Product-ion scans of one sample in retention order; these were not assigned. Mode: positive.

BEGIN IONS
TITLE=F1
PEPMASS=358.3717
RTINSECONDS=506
106.0856 9
169.9797 7
203.8859 8
219.9830 9
236.8702 8
286.9407 7
299.2158 7
311.1952 12
313.7085 6
340.3593 10
341.2193 8
358.3673 100
END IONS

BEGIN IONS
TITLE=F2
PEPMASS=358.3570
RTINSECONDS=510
95.0869 92
99.0756 100
106.0885 89
123.0456 61
170.1546 74
194.9408 71
201.1618 50
243.1356 66
286.1905 89
296.3268 63
339.3460 61
356.3476 61
END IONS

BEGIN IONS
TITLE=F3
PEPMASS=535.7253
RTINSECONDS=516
81.0311 31
87.0428 13
115.0763 12
117.0907 100
157.1232 12
175.1348 64
186.1254 29
204.1599 10
215.1434 22
233.1747 38
244.1639 17
255.1580 10
273.1868 13
282.2795 54
283.2857 15
291.2177 20
299.3060 13
371.1003 18
END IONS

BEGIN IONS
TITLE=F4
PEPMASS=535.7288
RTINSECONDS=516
81.0307 18
87.0476 10
99.0816 23
101.0992 12
115.0747 12
117.0916 100
118.0939 10
146.1102 16
157.1024 9
157.1212 9
175.1304 52
176.1370 11
186.1255 35
215.1461 12
233.1742 55
244.1618 9
282.2757 23
291.2166 13
END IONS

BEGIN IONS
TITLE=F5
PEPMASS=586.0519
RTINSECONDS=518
87.0432 20
133.9861 9
135.1178 10
175.1371 13
200.1207 10
204.9766 14
287.9591 11
291.2113 10
329.9586 12
331.9498 9
393.9597 13
455.9850 9
476.0197 12
558.0157 58
559.0288 9
583.2810 11
583.9106 10
586.0457 100
END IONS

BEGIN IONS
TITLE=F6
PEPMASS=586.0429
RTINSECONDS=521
87.0453 9
101.0582 8
131.0710 17
175.1270 7
186.9643 8
243.1547 7
254.2115 8
285.9439 7
289.9933 8
314.9438 9
475.9843 10
494.0045 9
558.0190 77
559.0245 9
559.8794 8
583.2728 7
584.2704 7
586.0464 100
END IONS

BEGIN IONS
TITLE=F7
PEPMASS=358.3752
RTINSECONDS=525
96.0123 82
97.1010 100
111.0433 79
121.0770 79
125.1306 49
182.1559 76
215.0074 79
233.1882 76
285.8053 55
310.3006 52
317.0991 73
338.3614 52
339.3261 52
356.2241 73
END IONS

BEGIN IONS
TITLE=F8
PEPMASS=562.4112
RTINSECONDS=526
87.0427 41
99.0801 20
116.9795 15
117.0911 100
175.1329 33
186.1014 13
215.1501 20
282.2795 44
291.2153 37
302.2067 20
310.3104 28
345.1071 13
389.2470 16
447.2690 17
515.3096 13
559.3780 33
559.5082 15
560.3867 20
END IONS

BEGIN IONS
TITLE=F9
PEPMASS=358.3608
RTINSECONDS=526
106.0872 100
177.1680 66
186.1488 59
187.0769 62
232.1596 59
310.3097 72
338.2224 69
338.3383 87
339.3390 69
340.3798 84
343.2573 59
END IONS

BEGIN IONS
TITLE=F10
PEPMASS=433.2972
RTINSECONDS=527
98.9843 44
121.0666 6
149.0233 8
190.9049 6
194.9945 9
196.9750 13
197.0111 25
198.9963 11
210.9885 8
213.0075 23
215.0229 10
228.9999 25
231.0007 8
247.0119 21
268.0912 6
281.1103 22
312.2852 9
433.2978 100
END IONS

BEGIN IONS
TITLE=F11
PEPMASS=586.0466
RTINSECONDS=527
117.0517 9
137.1091 11
170.9686 9
219.1629 14
233.1805 10
243.9415 11
245.2230 12
263.9486 9
347.0949 11
396.9312 12
413.9736 17
476.0015 17
503.3204 10
558.0162 92
559.0194 21
582.8752 22
583.9012 11
586.0469 100
END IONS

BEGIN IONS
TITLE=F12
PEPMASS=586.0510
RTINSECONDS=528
87.0450 23
147.1179 9
162.9072 8
175.1320 13
218.1507 9
237.2301 8
239.1491 8
245.9358 17
274.9396 8
289.1850 8
472.2877 11
475.9884 8
496.0010 11
558.0121 46
559.0173 10
582.8912 13
583.3734 9
586.0502 100
END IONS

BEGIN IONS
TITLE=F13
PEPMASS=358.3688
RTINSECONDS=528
111.0803 6
116.9708 4
155.0894 7
206.2035 6
254.8924 7
258.1317 7
319.1301 5
327.1235 4
336.7958 3
340.2880 4
340.3568 4
356.2125 3
356.3471 4
358.3691 100
END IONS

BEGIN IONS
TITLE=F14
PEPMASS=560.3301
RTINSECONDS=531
81.0326 46
84.0455 100
85.0463 19
88.0505 13
108.0798 15
115.0737 13
117.0926 59
119.0983 15
175.1346 51
176.1410 14
186.1254 26
204.1603 15
215.1512 39
233.1741 24
302.2165 19
494.8751 13
513.7266 14
514.8779 14
END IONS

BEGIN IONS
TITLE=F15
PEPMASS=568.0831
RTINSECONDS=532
99.0771 12
101.0940 18
108.0845 24
115.0713 12
117.0928 99
146.1174 13
175.1318 100
176.1371 13
204.1548 18
233.1772 20
234.1835 18
282.2792 64
299.3062 24
310.3143 53
327.3358 14
425.3191 11
565.5706 30
566.5710 16
END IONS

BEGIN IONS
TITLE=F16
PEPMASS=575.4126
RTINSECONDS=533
81.0328 39
117.0912 100
135.0838 15
157.1194 18
175.1320 44
186.1264 29
233.1745 31
271.1527 14
273.1864 16
282.2729 23
331.2403 12
356.9807 12
407.2869 12
484.3667 12
525.4004 13
572.0321 26
573.3591 17
575.4171 43
END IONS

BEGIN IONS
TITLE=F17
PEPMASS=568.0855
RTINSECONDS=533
99.0830 12
115.0694 11
117.0908 100
118.0965 6
167.1340 7
175.1317 93
176.1333 13
231.1369 7
233.1773 30
262.1903 6
282.2774 15
283.2836 6
291.2154 15
299.2957 10
310.3126 18
327.3415 6
565.5670 13
566.5699 14
END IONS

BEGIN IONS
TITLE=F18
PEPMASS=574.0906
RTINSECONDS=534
81.0309 17
99.0787 11
115.0731 13
116.0768 10
117.0904 100
166.1266 9
175.1340 60
177.1313 11
186.1258 26
215.1482 27
233.1740 42
273.1908 10
291.2187 8
302.2059 11
320.2433 8
371.2413 12
431.9779 9
572.0222 18
END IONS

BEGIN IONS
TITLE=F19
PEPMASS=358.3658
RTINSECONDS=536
81.0671 8
103.0773 6
106.0863 7
149.1292 6
190.9058 12
223.0956 8
274.1766 5
286.0779 7
288.8318 6
339.3503 5
356.2383 7
356.3542 6
358.3676 100
END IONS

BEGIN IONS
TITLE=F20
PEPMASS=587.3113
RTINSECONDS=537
87.0431 15
99.0791 15
117.0882 34
175.1348 20
233.1717 35
248.9195 11
291.2150 23
393.9635 19
419.1350 25
422.1476 11
475.1753 25
476.0055 11
531.2444 66
532.2443 24
558.0200 100
559.0168 31
583.9113 16
587.3102 84
END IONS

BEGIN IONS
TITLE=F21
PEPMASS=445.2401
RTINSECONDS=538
85.0999 9
99.0804 7
133.0688 7
139.1110 6
176.1344 6
197.1311 10
215.1051 8
234.1736 6
235.1283 9
261.2652 8
327.9593 8
341.1919 8
348.9723 10
357.1792 6
371.1846 7
399.2369 10
443.3114 19
445.2438 100
END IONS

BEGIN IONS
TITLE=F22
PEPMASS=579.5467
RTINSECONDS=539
81.0320 34
117.0902 100
118.0942 24
175.1308 48
186.1261 32
215.1458 22
233.1778 44
247.8343 18
273.1870 17
280.2634 47
282.2788 85
283.2798 21
299.3069 34
302.2057 17
313.1985 24
324.2881 40
467.8011 18
579.5447 61
END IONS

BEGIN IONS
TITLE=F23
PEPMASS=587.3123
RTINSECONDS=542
87.0458 26
117.0918 100
119.0896 17
175.1334 49
204.1500 16
233.1726 37
291.2152 12
317.3483 11
363.0581 22
364.0673 11
373.9797 10
419.1290 15
420.1274 11
475.1809 33
531.2486 79
532.2554 24
558.0184 74
587.3113 79
END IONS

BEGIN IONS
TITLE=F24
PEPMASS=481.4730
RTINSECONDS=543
87.0435 14
93.0703 4
192.9013 4
225.2320 14
226.2201 37
227.2207 23
243.2459 10
254.1378 4
254.2429 12
255.2526 6
271.2762 6
281.2973 14
282.2809 100
299.3086 10
300.3093 6
387.4640 4
478.8603 4
481.4739 73
END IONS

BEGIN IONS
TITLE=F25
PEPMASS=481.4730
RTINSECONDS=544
87.0443 19
198.1877 4
215.2131 6
225.2329 17
226.2189 78
227.2179 13
240.8825 4
243.1985 5
243.2428 29
254.2454 6
261.1753 5
281.2892 12
282.2791 71
283.2827 5
284.2888 5
299.3027 17
300.3099 7
481.4687 100
END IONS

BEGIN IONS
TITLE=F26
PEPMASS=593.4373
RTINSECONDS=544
75.0358 9
99.0844 19
100.0833 11
115.0738 12
117.0922 100
175.1329 96
186.1254 50
215.1467 26
233.1743 39
244.1663 23
291.2184 12
302.2076 11
310.3084 34
355.0682 11
409.1176 11
590.3982 49
591.0605 11
591.3753 10
END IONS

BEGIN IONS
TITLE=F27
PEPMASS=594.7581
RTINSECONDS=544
81.0314 14
87.0459 21
99.0770 10
101.0947 16
108.0871 13
115.0721 8
117.0908 100
118.0934 21
157.1003 10
175.1328 71
186.1244 53
187.1295 16
204.1493 12
215.1462 36
233.1743 39
273.1924 10
291.2174 18
310.3067 12
END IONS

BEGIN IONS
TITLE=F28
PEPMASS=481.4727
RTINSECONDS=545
84.0430 9
99.1152 9
175.1316 21
215.2108 8
225.2319 11
226.2175 100
227.2192 14
243.2413 28
254.2498 9
281.2948 18
282.2815 57
283.2867 38
291.8073 9
299.2994 11
405.9425 9
442.5308 9
479.8656 9
481.4676 48
END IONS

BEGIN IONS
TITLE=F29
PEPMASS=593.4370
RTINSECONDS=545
81.0297 13
99.0799 16
101.0971 10
108.0858 15
115.0766 17
117.0910 100
118.0971 10
157.1235 10
175.1317 32
176.1352 19
186.1213 31
215.1426 25
233.1771 31
244.1635 31
291.2238 13
310.3084 20
311.3111 10
590.3930 22
END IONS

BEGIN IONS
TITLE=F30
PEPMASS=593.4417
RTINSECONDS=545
81.0321 22
87.0441 16
108.0865 9
115.0765 9
117.0900 69
157.1210 11
175.1336 100
186.1241 30
204.1543 14
215.1450 28
233.1730 42
234.1748 10
244.1640 25
291.2157 24
310.3176 12
429.2840 11
590.0710 13
590.4000 9
END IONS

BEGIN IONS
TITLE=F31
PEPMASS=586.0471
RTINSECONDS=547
87.0445 5
99.0806 8
108.0888 8
117.0905 100
118.0973 5
137.1075 5
146.1131 12
166.1241 4
175.1063 6
175.1329 88
204.1545 17
215.1609 5
233.1743 43
291.2166 8
293.2277 4
558.0209 20
583.3834 5
586.0497 38
END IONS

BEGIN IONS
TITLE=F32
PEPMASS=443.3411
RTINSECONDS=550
81.0312 24
83.0866 18
99.0826 23
117.0923 31
127.1525 22
149.0240 24
183.1281 24
203.8691 18
211.9238 18
251.1468 18
257.0722 23
261.1679 17
341.0252 15
391.7162 20
424.3053 16
428.0273 18
441.3044 18
443.3350 100
END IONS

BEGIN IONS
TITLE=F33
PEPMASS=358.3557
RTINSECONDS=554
97.1001 70
102.0923 64
105.0326 51
107.0879 98
150.1274 43
185.1145 47
211.9237 70
273.2172 64
295.0283 64
296.3435 41
299.1401 47
311.1931 59
313.1016 41
319.2577 47
339.3416 60
340.3652 100
341.3615 43
356.2790 43
END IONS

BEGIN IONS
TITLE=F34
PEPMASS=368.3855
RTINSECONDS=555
81.0708 7
105.0334 9
149.1346 10
183.1853 7
184.1890 6
193.0645 7
207.1364 7
246.1800 6
257.2690 11
259.8918 5
266.9979 9
285.0052 7
299.2689 8
312.3309 9
338.8307 7
349.3174 9
355.0649 10
368.3885 100
END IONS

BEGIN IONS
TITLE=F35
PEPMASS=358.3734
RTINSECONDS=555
85.0609 36
88.0733 69
115.9659 48
190.1431 30
190.8978 37
191.9022 31
205.1587 39
207.1760 39
297.2451 54
301.0927 30
310.3126 45
325.2793 30
338.3488 100
339.3477 52
340.3537 39
341.3657 37
346.3984 42
356.2737 36
END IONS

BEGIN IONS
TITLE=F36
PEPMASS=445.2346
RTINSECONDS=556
85.9462 18
107.9656 16
125.1333 15
183.1147 18
219.1733 16
236.0647 12
239.1202 15
239.1484 18
249.1267 14
291.2924 15
342.2477 16
359.0229 29
399.2311 16
400.2383 13
443.0983 15
443.1359 13
443.2684 19
443.3326 100
END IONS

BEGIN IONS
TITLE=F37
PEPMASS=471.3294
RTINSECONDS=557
80.9467 5
95.0871 6
115.0731 8
137.0115 5
140.9888 5
171.0178 7
230.2495 5
291.2255 8
300.9690 5
356.3038 5
388.1057 5
416.8174 4
425.3216 4
427.2356 5
467.8178 6
469.3120 4
469.3588 4
471.3310 100
END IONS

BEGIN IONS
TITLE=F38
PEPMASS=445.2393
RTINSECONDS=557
107.9661 7
121.0285 5
149.0276 9
167.0325 4
177.0906 5
201.0867 5
210.0531 4
227.0189 5
341.1933 5
359.0331 11
362.7445 5
397.2618 4
399.2299 9
443.2270 5
443.2889 15
443.3375 36
443.3746 8
445.2427 100
END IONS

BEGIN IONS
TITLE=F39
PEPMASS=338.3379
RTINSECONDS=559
89.0602 9
95.0129 7
109.1026 6
114.0947 8
125.1308 9
128.1103 14
172.1532 8
178.0711 7
179.1835 7
193.1055 5
198.1855 7
212.8825 8
247.2372 5
256.2529 5
321.3089 12
338.3421 100
END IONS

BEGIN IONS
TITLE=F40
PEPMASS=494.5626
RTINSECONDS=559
87.0413 5
117.0922 4
158.9673 4
161.1354 4
173.0871 7
204.1012 5
257.2717 6
260.2487 3
271.2628 4
282.2830 4
329.8237 5
335.0029 4
338.8002 5
453.3520 4
457.3458 5
489.8152 7
492.5539 5
494.5641 100
END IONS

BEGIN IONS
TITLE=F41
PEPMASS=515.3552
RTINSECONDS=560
101.0954 6
117.0580 5
117.0912 6
125.0970 5
178.1680 5
186.9249 5
190.9103 7
191.9017 7
192.0917 5
200.1229 5
216.1023 5
242.9343 6
256.2570 4
442.1118 5
475.4032 5
513.4034 5
513.5029 7
515.3513 100
END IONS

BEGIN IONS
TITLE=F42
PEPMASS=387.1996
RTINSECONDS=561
135.1168 6
145.0278 7
155.0392 7
169.0725 8
177.1281 11
219.1697 7
281.2485 16
283.1534 5
300.9680 9
327.2015 7
339.3201 6
339.3468 14
341.1896 16
371.8441 7
385.2192 13
385.2756 9
385.3320 6
387.2007 100
END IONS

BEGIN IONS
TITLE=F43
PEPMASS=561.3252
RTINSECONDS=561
99.0833 9
115.0719 6
171.1369 6
175.1332 21
177.1195 6
227.1983 8
282.2709 18
284.8083 5
291.2104 7
299.3075 5
310.3171 12
342.2245 6
428.9660 5
457.2701 6
558.4697 8
559.3821 70
559.5187 19
561.3239 100
END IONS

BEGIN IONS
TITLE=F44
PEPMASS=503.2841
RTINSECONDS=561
84.0496 13
102.1006 11
153.0603 12
168.0737 8
179.1750 9
189.0722 6
192.0880 9
205.1053 7
205.1821 7
218.9507 8
286.2693 10
313.1989 6
396.9664 9
457.2869 12
458.2747 6
485.3556 6
501.3647 11
503.2820 100
END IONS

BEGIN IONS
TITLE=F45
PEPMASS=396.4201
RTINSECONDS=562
81.0710 4
122.0601 5
155.1411 3
172.1700 7
174.9042 4
178.1732 5
190.9043 4
199.0722 9
200.2030 8
214.1033 4
269.1084 5
326.3426 4
335.1588 5
341.0849 5
343.7280 4
355.2463 6
394.3442 10
396.4223 100
END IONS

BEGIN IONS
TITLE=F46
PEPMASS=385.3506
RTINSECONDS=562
90.9742 14
109.0618 10
115.0702 11
123.1158 12
136.0390 17
149.1360 20
180.8712 9
259.8966 9
294.1837 9
303.3109 16
321.1659 13
322.2159 13
327.2283 12
338.3399 100
341.1955 20
365.3011 9
383.2115 14
383.2784 52
END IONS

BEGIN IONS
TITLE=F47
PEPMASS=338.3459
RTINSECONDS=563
81.0353 9
85.0577 9
85.1027 8
95.0468 9
97.0651 11
97.1034 8
113.0665 11
121.1019 8
125.1320 10
129.1181 8
139.1471 8
156.1380 16
192.9562 10
231.2092 9
279.1163 10
288.2428 8
293.2653 9
338.3440 100
END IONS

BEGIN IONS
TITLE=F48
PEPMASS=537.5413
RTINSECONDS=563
81.0321 18
87.0380 11
99.9901 15
148.1206 14
173.1221 13
223.0650 17
234.1906 13
270.1038 11
281.1021 10
281.2982 34
282.2795 100
283.2890 28
299.3088 42
300.3165 16
327.2109 14
371.0973 13
522.4993 12
537.5352 50
END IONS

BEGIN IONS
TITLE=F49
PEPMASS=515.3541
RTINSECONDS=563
87.0454 8
101.0919 4
117.0930 9
161.1035 3
175.0848 3
188.0839 5
188.9127 4
207.9253 4
211.9209 3
219.2125 4
232.0870 4
352.2598 4
393.1182 3
411.2858 5
468.7895 3
513.2767 6
513.3555 6
515.3546 100
END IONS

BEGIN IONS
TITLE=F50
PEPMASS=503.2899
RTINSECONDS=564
97.0685 6
117.0887 8
133.0984 6
166.0853 10
180.9825 6
181.9510 7
185.1599 7
337.2166 6
343.1703 7
379.1961 6
409.1046 8
432.7553 8
457.2718 11
458.2892 12
459.2889 6
463.1673 10
501.3388 17
503.2832 100
END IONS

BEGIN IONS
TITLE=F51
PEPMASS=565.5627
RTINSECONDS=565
115.1121 9
117.0892 14
190.8999 10
211.2445 9
281.2946 10
282.2781 96
283.2796 9
299.3038 18
300.3210 10
309.3257 10
310.3137 61
311.3055 19
327.3313 29
562.3301 28
562.4016 13
563.3246 18
563.3746 17
565.5709 100
END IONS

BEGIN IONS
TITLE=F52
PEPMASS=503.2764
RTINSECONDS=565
119.0859 6
128.9479 6
179.9519 6
197.1201 5
198.0856 4
218.1297 6
225.1094 4
230.1092 5
265.0980 6
319.1400 5
334.9927 4
349.2682 4
361.1622 6
367.2112 6
457.2775 14
500.6861 5
501.3714 9
503.2836 100
END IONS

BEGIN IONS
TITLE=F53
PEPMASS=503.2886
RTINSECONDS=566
99.0836 45
108.0861 41
117.0910 37
171.0286 41
173.1354 54
175.1343 100
179.1759 42
233.1725 30
377.7612 32
415.2220 31
449.3515 41
457.2870 72
458.2783 55
485.0535 34
489.3039 38
500.3645 37
501.3069 56
501.3844 72
END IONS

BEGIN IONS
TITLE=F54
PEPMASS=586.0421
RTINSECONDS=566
84.0445 23
149.9487 9
166.1305 10
175.1327 18
186.0108 10
233.1772 14
267.9371 10
285.9528 10
311.9424 10
329.9513 10
331.9511 9
343.0909 9
393.9731 10
475.9579 9
558.0177 100
559.0228 9
583.4037 34
583.8915 27
END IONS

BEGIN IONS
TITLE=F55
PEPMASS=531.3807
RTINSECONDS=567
83.0749 5
87.0432 13
99.0817 8
117.0924 12
157.1188 5
233.1716 6
251.0365 7
252.0412 6
295.0748 8
312.0970 6
315.3143 10
323.2423 6
333.3644 5
368.2917 8
407.3041 6
413.2634 7
529.4092 20
531.3857 100
END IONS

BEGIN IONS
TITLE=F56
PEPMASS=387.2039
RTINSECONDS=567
111.1151 15
155.0823 18
163.1431 17
223.0608 14
283.0080 16
304.9304 10
310.6974 14
327.1504 19
329.1543 11
338.3280 26
339.3494 13
341.1921 34
343.1995 15
352.1466 13
364.8036 10
385.2617 100
385.2906 40
385.3300 10
END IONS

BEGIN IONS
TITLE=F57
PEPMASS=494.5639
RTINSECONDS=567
98.1042 3
105.0700 3
162.9072 3
198.0228 4
226.9014 4
240.2379 3
292.9737 3
298.8006 3
318.8244 4
361.0030 3
376.2289 4
383.8438 3
385.8052 3
406.2651 3
418.8915 4
425.7273 3
492.2662 3
494.5673 100
END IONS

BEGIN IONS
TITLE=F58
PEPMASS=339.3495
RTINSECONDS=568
85.1021 38
86.0610 45
95.0696 47
95.0872 45
98.1049 48
100.0735 36
109.0995 41
111.1168 61
121.1012 68
135.1182 100
137.1315 52
139.1128 41
151.1325 55
170.1340 45
191.1745 39
198.1855 41
321.3185 53
337.0925 47
END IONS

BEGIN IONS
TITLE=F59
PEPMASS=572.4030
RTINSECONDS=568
117.0953 73
175.1372 86
186.1293 76
211.2403 59
215.1420 64
229.9419 53
233.1745 95
239.9980 51
255.9571 56
259.9471 51
259.9619 59
298.1487 54
375.4500 49
430.9478 54
553.4260 59
554.4377 66
570.4639 100
570.7056 73
END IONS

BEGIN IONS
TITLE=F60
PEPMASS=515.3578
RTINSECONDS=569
79.0216 5
117.0935 7
157.1273 6
159.1176 5
162.9179 7
190.9001 7
200.1117 5
221.1876 7
231.1456 6
298.2289 6
309.2270 5
316.9701 5
345.1327 5
351.2613 5
461.1981 6
511.2335 5
513.4271 5
515.3572 100
END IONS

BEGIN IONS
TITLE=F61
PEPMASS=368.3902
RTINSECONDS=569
80.9488 3
99.0834 4
102.0889 4
106.0886 3
115.0527 5
173.0746 5
183.1862 4
184.1646 5
234.2034 4
256.2567 4
270.2687 4
281.0498 4
299.0608 4
322.8260 4
323.1120 4
349.3231 5
353.2178 4
368.3894 100
END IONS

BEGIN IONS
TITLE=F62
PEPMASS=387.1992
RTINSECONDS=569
80.9476 4
97.0581 4
118.0875 5
148.1174 5
159.1122 5
177.1128 4
219.1003 4
225.0412 4
283.1490 4
289.0482 5
339.3546 11
341.1965 11
345.1539 5
358.2440 4
385.2531 22
385.3292 6
385.3869 4
387.1989 100
END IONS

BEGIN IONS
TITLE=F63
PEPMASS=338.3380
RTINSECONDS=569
82.0728 9
83.0869 10
85.0653 8
111.1203 9
112.0763 9
121.1097 12
125.0984 16
128.1084 12
149.1327 10
151.1113 8
167.1412 9
200.1201 14
212.1972 8
280.2614 9
298.1533 9
321.3111 17
322.3319 14
338.3431 100
END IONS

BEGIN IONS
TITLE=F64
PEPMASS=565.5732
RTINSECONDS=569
87.0436 24
88.0791 12
125.0324 13
185.1149 14
190.8678 13
281.3077 20
282.2825 100
283.2867 26
299.3050 21
310.3075 63
311.3161 42
327.3374 13
328.3566 22
548.5502 12
562.3289 37
562.3884 20
563.3333 27
563.3748 58
END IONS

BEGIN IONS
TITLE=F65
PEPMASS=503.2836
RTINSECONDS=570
87.0554 5
117.0966 6
170.0840 5
202.1656 8
233.1512 7
238.1759 7
273.2447 6
403.1986 7
457.2726 19
458.2748 7
461.3709 5
467.4054 7
479.0039 6
501.3430 36
501.3859 10
501.4339 7
501.5741 6
503.2851 100
END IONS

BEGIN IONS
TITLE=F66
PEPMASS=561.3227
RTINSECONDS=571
84.0460 9
117.0923 7
143.0552 22
193.9862 6
203.1429 6
204.1566 9
265.1862 6
282.2795 26
310.3066 34
327.3393 7
371.2546 8
470.0128 8
482.1895 8
515.3159 16
537.0883 10
559.3835 100
559.5132 14
561.3264 89
END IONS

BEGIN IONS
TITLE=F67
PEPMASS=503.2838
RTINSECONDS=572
89.0619 4
117.0794 5
157.0788 8
169.0458 6
195.1071 4
251.1809 4
259.8920 5
317.1625 5
441.2543 4
443.3332 4
447.3774 6
457.2774 9
457.3755 4
496.1553 4
501.3291 10
501.3657 12
501.4229 4
503.2803 100
END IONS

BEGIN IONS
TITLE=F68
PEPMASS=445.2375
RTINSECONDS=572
109.1033 6
131.0923 6
132.1007 6
149.0222 4
154.0897 5
167.0336 6
185.1030 6
190.8925 5
311.2908 5
360.0331 5
399.2500 6
400.2488 7
402.2523 5
442.3480 7
443.2586 5
443.2948 8
443.3387 40
445.2391 100
END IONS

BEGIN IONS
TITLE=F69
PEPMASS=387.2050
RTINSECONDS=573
115.0551 4
131.0341 3
161.0716 5
169.2062 5
174.9920 4
195.0345 3
223.0723 4
237.1049 5
254.2249 3
283.1446 7
299.0709 4
339.3383 6
341.1986 10
383.7404 4
385.1969 5
385.2550 37
385.3398 7
387.2014 100
END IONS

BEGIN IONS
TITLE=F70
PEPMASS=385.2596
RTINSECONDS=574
102.0830 18
156.1311 19
238.0755 19
247.2506 21
271.1754 16
303.3014 30
312.1685 15
324.3393 22
328.1241 16
331.8270 20
335.0020 17
338.3428 82
339.2216 23
339.3467 41
340.3488 19
341.2005 67
383.2796 85
385.2615 100
END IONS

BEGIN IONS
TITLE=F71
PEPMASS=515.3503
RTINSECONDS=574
114.0944 9
171.9814 7
190.9034 18
191.8795 9
191.9087 9
195.0105 8
251.1303 7
313.2119 8
330.3499 7
333.1544 8
345.1731 7
428.2650 11
444.2491 8
469.3171 10
470.3561 7
493.2233 10
513.3665 16
515.3557 100
END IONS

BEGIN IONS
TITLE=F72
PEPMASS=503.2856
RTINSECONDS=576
107.0873 6
168.0866 8
175.1301 5
207.1317 6
264.1128 7
307.0934 7
333.8474 6
435.2233 8
437.2001 7
457.2863 25
462.0865 6
464.6767 6
471.3273 6
475.3634 5
478.4042 5
500.1333 5
501.3488 28
503.2876 100
END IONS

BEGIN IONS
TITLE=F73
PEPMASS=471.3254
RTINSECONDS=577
81.0710 8
150.0880 7
166.0875 6
225.9977 5
262.8109 5
269.7179 7
273.1753 5
281.2232 9
331.2153 6
343.9924 6
450.4379 6
457.3300 6
468.3258 6
468.4301 5
469.3136 12
469.3756 5
469.4507 5
471.3312 100
END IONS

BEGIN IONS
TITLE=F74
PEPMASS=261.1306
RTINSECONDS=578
90.9761 6
199.1761 5
236.8761 7
243.1367 6
261.1301 100
END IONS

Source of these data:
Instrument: maXis
Study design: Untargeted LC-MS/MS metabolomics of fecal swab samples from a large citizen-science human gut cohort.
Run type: blank
Data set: AmericanGut3K dataset
Tags: Fecal
